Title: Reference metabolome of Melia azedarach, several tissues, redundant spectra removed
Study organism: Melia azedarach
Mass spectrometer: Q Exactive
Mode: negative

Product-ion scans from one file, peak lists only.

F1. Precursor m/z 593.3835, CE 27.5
peaks = [
    (61.0012, 24.7),
    (61.9882, 64.3),
    (71.8824, 24.7),
    (83.1111, 20.3),
    (392.6902, 27.9),
    (517.2480, 100.0)
]

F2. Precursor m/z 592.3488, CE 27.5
peaks = [
    (61.9883, 100.0)
]

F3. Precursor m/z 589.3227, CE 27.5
peaks = [
    (59.0139, 2.1),
    (61.9883, 3.4),
    (75.0087, 100.0)
]

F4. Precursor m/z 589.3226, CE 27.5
peaks = [
    (59.0138, 3.8),
    (75.0087, 100.0),
    (147.0453, 2.8),
    (293.2131, 3.2)
]

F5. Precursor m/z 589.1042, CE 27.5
peaks = [
    (60.9930, 14.0),
    (88.9880, 100.0),
    (337.0559, 2.4),
    (499.1087, 4.7)
]

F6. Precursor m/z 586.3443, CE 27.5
peaks = [
    (61.9883, 100.0)
]

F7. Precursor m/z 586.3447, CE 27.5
peaks = [
    (61.9883, 100.0)
]

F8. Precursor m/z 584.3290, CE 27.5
peaks = [
    (61.9883, 100.0)
]

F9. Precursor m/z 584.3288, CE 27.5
peaks = [
    (61.9883, 100.0)
]

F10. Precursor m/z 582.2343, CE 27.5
peaks = [
    (61.9883, 100.0),
    (99.0451, 2.7),
    (541.2782, 2.4)
]

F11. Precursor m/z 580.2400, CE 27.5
peaks = [
    (61.9883, 100.0)
]

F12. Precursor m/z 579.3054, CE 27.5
peaks = [
    (61.9883, 100.0)
]

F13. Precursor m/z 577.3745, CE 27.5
peaks = [
    (59.0138, 100.0),
    (61.9883, 39.6),
    (121.0296, 8.5)
]

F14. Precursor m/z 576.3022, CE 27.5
peaks = [
    (61.9883, 100.0),
    (80.9651, 4.1)
]

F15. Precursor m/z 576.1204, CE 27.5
peaks = [
    (61.9883, 100.0)
]

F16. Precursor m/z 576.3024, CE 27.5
peaks = [
    (61.9883, 100.0),
    (80.9652, 5.8)
]

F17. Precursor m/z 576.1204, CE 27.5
peaks = [
    (61.9883, 100.0)
]

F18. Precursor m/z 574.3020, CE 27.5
peaks = [
    (61.9883, 100.0),
    (516.3407, 3.7)
]

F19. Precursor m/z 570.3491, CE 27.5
peaks = [
    (61.9883, 100.0)
]

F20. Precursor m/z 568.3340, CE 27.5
peaks = [
    (61.9883, 100.0)
]

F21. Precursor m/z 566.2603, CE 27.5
peaks = [
    (61.9883, 100.0)
]

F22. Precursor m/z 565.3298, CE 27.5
peaks = [
    (59.0137, 35.6),
    (61.9884, 100.0),
    (78.9591, 60.2),
    (99.0453, 66.7),
    (150.8830, 28.5),
    (274.9921, 28.8),
    (529.1560, 36.1),
    (565.3291, 92.9)
]

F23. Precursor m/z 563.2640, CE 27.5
peaks = [
    (121.0296, 100.0),
    (563.2645, 69.7)
]

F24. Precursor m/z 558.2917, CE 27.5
peaks = [
    (61.9883, 100.0)
]

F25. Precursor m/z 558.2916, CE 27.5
peaks = [
    (59.0138, 10.3),
    (61.9883, 100.0)
]

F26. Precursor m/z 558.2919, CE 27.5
peaks = [
    (61.9883, 100.0)
]

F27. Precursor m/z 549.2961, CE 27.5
peaks = [
    (59.0138, 3.8),
    (79.9575, 2.4),
    (96.9601, 100.0)
]

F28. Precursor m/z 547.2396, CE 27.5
peaks = [
    (57.0345, 12.5),
    (59.0138, 62.5),
    (71.0138, 18.6),
    (73.0295, 9.0),
    (85.0295, 20.1),
    (89.0245, 11.8),
    (99.0452, 22.4),
    (101.0245, 14.3),
    (103.0401, 26.7),
    (113.0244, 6.1),
    (113.0610, 6.5),
    (119.0349, 4.9),
    (135.0298, 7.0),
    (141.0559, 7.6),
    (237.1499, 7.3),
    (249.1135, 5.0),
    (265.0930, 14.5),
    (299.1498, 11.8),
    (347.1346, 7.1),
    (429.1758, 6.9),
    (503.2499, 8.8),
    (547.2377, 100.0)
]

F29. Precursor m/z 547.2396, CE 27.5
peaks = [
    (57.0345, 12.5),
    (59.0138, 62.5),
    (71.0138, 18.6),
    (73.0295, 9.0),
    (85.0295, 20.1),
    (89.0245, 11.8),
    (99.0452, 22.4),
    (101.0245, 14.3),
    (103.0401, 26.7),
    (113.0244, 6.1),
    (113.0610, 6.5),
    (119.0349, 4.9),
    (135.0298, 7.0),
    (141.0559, 7.6),
    (237.1499, 7.3),
    (249.1135, 5.0),
    (265.0930, 14.5),
    (299.1498, 11.8),
    (347.1346, 7.1),
    (429.1758, 6.9),
    (503.2499, 8.8),
    (547.2377, 100.0)
]

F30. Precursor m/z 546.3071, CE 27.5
peaks = [
    (61.9883, 100.0)
]
